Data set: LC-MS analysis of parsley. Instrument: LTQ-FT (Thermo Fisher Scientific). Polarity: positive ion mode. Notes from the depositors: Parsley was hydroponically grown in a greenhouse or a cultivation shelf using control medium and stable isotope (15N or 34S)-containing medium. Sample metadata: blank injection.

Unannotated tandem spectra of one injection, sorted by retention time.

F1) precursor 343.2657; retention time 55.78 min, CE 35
strong (>30%): 314.3759 325.3342
medium (5-30%): 315.3683
weak (<5%): 301.8986 307.2786 326.3492

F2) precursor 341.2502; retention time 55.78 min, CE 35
strong (>30%): 323.2186
medium (5-30%): 313.3543
weak (<5%): 120.9566 135.0046 161.1025 217.2192 245.0174 296.3640 299.2248 305.2814

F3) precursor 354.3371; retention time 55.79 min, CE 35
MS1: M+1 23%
strong (>30%): 336.3434
medium (5-30%): 290.9032 296.1198 308.2396 313.0779 318.3207 335.6528 337.3428
weak (<5%): 281.0838 284.9336

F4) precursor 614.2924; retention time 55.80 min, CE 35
strong (>30%): 403.0388 595.4499 596.3696
medium (5-30%): 302.3153 425.7372 527.6519 562.1153 567.9423 597.1996 605.9901

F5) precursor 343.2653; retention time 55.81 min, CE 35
strong (>30%): 247.2589 282.2752 302.1474 307.2367
medium (5-30%): 108.9887 122.9648 159.0943 260.8027 297.3306 326.3135

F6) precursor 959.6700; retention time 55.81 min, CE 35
strong (>30%): 886.9052 936.1716 936.8742 941.2842 941.9709
medium (5-30%): 856.6751 901.0553 945.0707

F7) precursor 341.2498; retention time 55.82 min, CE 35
strong (>30%): 323.2848
medium (5-30%): 247.3100
weak (<5%): 121.0476 135.0689 147.0305 149.0906 205.2200 299.3686 305.3392

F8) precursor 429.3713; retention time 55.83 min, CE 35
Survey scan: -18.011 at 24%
strong (>30%): 411.3761
medium (5-30%): 175.1952 217.1026 221.2657 247.1998 275.3384 303.2931 340.9802 388.1374 392.9234

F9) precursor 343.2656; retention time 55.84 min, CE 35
strong (>30%): 325.3326
weak (<5%): 301.9654 307.3278

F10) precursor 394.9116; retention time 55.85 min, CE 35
strong (>30%): 377.3513
medium (5-30%): 172.9490 306.2375 349.3966 354.0175 376.2768
weak (<5%): 263.1042 282.9544 352.0162 378.3235

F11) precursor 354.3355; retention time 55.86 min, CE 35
strong (>30%): 336.3043
medium (5-30%): 267.1274 313.0628 318.3045 337.4051
weak (<5%): 296.2481 311.0938 319.3258 330.9337 342.1553

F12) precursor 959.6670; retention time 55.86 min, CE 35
strong (>30%): 759.5146 842.1816 941.5454 951.0752
medium (5-30%): 811.1964 828.8749 869.6292 913.6400 915.9647 946.7932

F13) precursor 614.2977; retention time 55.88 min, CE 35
strong (>30%): 505.9557 567.4902 595.5632 596.5276 597.3820
medium (5-30%): 555.3849 572.8357 578.3270 584.3295 591.8790

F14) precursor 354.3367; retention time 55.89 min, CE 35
strong (>30%): 336.2615
medium (5-30%): 260.2845 267.1511 310.2660 312.7832 337.1964
weak (<5%): 242.2319 278.3166 309.3680 314.0502

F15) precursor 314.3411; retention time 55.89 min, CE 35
strong (>30%): 296.3334
medium (5-30%): 268.2690 272.8928
weak (<5%): 254.1939 282.2287

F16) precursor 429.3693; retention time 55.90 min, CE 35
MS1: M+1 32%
strong (>30%): 411.3686
medium (5-30%): 275.2495 289.3361 313.1498 331.3655 341.1363 383.3247 385.2338 393.3556 420.1488

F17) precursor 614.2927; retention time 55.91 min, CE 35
strong (>30%): 595.8181 596.5472
medium (5-30%): 316.0521 428.9034 481.3993 539.3631 555.5668 568.7399 577.9335 597.1710

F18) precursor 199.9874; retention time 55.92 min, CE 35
strong (>30%): 158.8779
weak (<5%): 182.0779

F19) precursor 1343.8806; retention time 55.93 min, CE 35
strong (>30%): 1249.6594
medium (5-30%): 1295.8761 1326.5247

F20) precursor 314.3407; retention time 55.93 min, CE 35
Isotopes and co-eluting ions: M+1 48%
strong (>30%): 286.3335 296.3393
medium (5-30%): 273.0280
weak (<5%): 268.0913

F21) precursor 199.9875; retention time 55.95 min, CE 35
strong (>30%): 158.8815
weak (<5%): 182.1024

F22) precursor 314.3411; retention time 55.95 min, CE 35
strong (>30%): 296.3247
medium (5-30%): 273.0693
weak (<5%): 268.0305 297.3126

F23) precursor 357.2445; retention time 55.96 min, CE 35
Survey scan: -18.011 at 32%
strong (>30%): 338.4198 339.2635
medium (5-30%): 310.8031 314.3403 315.6751
weak (<5%): 263.2959 297.2622 320.6924 327.6602 329.3537

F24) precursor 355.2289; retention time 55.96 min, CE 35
strong (>30%): 326.3909 337.2888
medium (5-30%): 313.8214
weak (<5%): 319.2985

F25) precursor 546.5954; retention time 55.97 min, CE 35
strong (>30%): 528.1431 529.3015
medium (5-30%): 300.0303 346.2989 407.2244 413.3213 473.2911 500.0713 502.9750 510.8576

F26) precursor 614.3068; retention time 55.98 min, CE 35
strong (>30%): 375.2952 595.5007 596.4562 597.5065
medium (5-30%): 509.4431 552.4066 569.0915 573.0178 574.6598 590.8633

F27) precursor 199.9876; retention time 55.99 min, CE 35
strong (>30%): 158.8556
weak (<5%): 182.0477

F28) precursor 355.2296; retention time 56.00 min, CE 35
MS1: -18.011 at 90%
strong (>30%): 326.4056 337.2391
medium (5-30%): 313.8914 336.3432
weak (<5%): 319.3619

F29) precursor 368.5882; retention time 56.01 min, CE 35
strong (>30%): 327.2385 350.2868 351.2502
medium (5-30%): 116.0125 243.1404 280.8682 311.0613 326.3406 328.2549 331.7480

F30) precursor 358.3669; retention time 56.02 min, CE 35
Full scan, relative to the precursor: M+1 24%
strong (>30%): 340.4007
weak (<5%): 106.0470 312.3830 317.0031

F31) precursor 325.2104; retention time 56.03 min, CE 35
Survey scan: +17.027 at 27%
strong (>30%): 268.1426 269.2687
medium (5-30%): 307.3180
weak (<5%): 213.0816 289.1444

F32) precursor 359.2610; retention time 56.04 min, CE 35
strong (>30%): 340.3818 341.3586
medium (5-30%): 296.3597
weak (<5%): 106.0605 312.1828 313.1101 317.9172 323.3068

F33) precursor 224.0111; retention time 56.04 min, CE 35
strong (>30%): 182.9319 207.0361
medium (5-30%): 152.0325 153.0828 200.8662 205.0434 208.1266
weak (<5%): 195.9924 205.9476 209.0774

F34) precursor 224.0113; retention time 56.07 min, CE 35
strong (>30%): 182.8607
medium (5-30%): 151.9900 152.9812 200.8290 205.1245 206.2291 207.0235 208.0453
weak (<5%): 180.0341 196.0661

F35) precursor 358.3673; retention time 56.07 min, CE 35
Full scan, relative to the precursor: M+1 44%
strong (>30%): 341.3314
medium (5-30%): 106.0519 296.3620 323.3715
weak (<5%): 313.2857 315.3920 317.9880 331.0283 342.2614

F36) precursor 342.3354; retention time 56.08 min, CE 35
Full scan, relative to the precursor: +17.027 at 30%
strong (>30%): 314.3918 324.3184
weak (<5%): 296.3658 301.0917

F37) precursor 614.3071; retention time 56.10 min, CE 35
strong (>30%): 221.0420 410.3542 509.5143 568.0261 570.4183 594.1436 595.2404 596.1555 597.0868
medium (5-30%): 546.5778

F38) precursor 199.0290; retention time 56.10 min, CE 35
strong (>30%): 157.9846
medium (5-30%): 68.9457 80.9973 82.9725 92.9718 95.0810 96.9942 106.9892 111.0815 121.0500

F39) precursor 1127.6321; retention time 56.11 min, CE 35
strong (>30%): 490.2523 895.5626 992.8849 1053.7722 1072.2238 1081.5233
medium (5-30%): 1109.6733

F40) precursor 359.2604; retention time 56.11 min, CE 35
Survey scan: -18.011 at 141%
strong (>30%): 341.3816
medium (5-30%): 106.1162 296.3193 315.3256 323.3946
weak (<5%): 102.0419 286.3559

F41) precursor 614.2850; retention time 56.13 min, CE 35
strong (>30%): 568.1703 595.4443 596.5910
medium (5-30%): 183.0920 496.4000 572.8424 576.4924 587.8082 593.1367 597.4064

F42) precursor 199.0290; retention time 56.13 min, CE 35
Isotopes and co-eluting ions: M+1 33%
strong (>30%): 157.9421
medium (5-30%): 68.9912 81.0438 83.0779 95.0784 96.9738 107.0411 110.9913 121.0828 181.1443

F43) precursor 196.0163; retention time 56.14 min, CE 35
strong (>30%): 138.1233 154.8708
medium (5-30%): 89.0878 124.0250 139.1277 152.0291 178.1650
weak (<5%): 110.0108 151.0979 181.0753

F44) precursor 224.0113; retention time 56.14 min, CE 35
strong (>30%): 182.9449
medium (5-30%): 152.1613 153.0339 200.8076 205.2282 206.1798 207.1220 208.0726
weak (<5%): 195.0891 209.0127

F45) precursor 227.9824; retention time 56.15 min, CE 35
strong (>30%): 186.9599
medium (5-30%): 210.1354
weak (<5%): 172.0388 184.0783 207.0710 207.9736

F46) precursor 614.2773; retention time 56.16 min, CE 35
strong (>30%): 575.9141 595.5993 596.4264 597.4306
medium (5-30%): 378.1304 427.1461 549.2185 550.2391 560.2732 585.8910

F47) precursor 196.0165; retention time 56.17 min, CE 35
strong (>30%): 138.0221 154.9594
medium (5-30%): 139.0141 153.0389 167.1697 178.1183
weak (<5%): 122.9850 124.0133 133.0904 186.9126

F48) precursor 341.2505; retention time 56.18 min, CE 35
strong (>30%): 323.2624
medium (5-30%): 312.3250
weak (<5%): 109.0603 121.1045 135.0204 245.2870 295.2560 296.2119 298.3535 305.3124

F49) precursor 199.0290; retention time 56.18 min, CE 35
strong (>30%): 157.8854
medium (5-30%): 68.9317 81.0260 83.0383 92.9754 95.0417 96.9643 107.0585 114.0221 121.1045

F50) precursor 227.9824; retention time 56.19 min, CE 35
strong (>30%): 186.8923
medium (5-30%): 210.2293
weak (<5%): 144.1481 166.1744 168.1816 172.0915 185.0832 191.8108 207.2658

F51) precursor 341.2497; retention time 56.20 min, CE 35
strong (>30%): 323.3734
weak (<5%): 109.1015 121.1399 147.0428 149.0072 161.0350 247.1672 299.3056 299.9847 305.1577

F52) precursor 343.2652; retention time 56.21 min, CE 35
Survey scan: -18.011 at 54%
strong (>30%): 325.3376
medium (5-30%): 307.3201
weak (<5%): 302.0160

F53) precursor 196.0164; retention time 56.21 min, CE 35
strong (>30%): 138.0216 155.0117
medium (5-30%): 89.0134 123.9363 133.0637 138.9977 151.9637 177.1702 178.1163 184.2090

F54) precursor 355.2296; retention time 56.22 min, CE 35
strong (>30%): 326.3961 337.3052
medium (5-30%): 313.8901
weak (<5%): 243.2675 319.2351

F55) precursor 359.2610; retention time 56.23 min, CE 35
strong (>30%): 340.3948 341.3493
weak (<5%): 106.0342 313.3815 323.2291

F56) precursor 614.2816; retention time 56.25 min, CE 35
strong (>30%): 595.5637 596.4321 597.6668
medium (5-30%): 399.8721 418.1516 510.3288 525.7157 528.1221 583.9421 604.6957

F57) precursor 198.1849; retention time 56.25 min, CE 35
strong (>30%): 69.0576 80.9994 83.0398 93.0031 96.9556 106.9790 111.0699 121.0949 157.0248 180.1614

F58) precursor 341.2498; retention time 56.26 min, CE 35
strong (>30%): 323.2392
medium (5-30%): 305.2770
weak (<5%): 107.0142 134.9873 147.0563 149.0899 231.0470 247.2352 283.2036 313.2392

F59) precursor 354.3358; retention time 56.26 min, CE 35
strong (>30%): 336.2985
medium (5-30%): 278.2175 310.1264 313.1257 318.2142 335.6963 337.2588
weak (<5%): 266.8876 309.3532 312.3011

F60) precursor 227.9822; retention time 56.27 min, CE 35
strong (>30%): 186.9166
medium (5-30%): 210.2202
weak (<5%): 182.0640 199.1028 200.1033
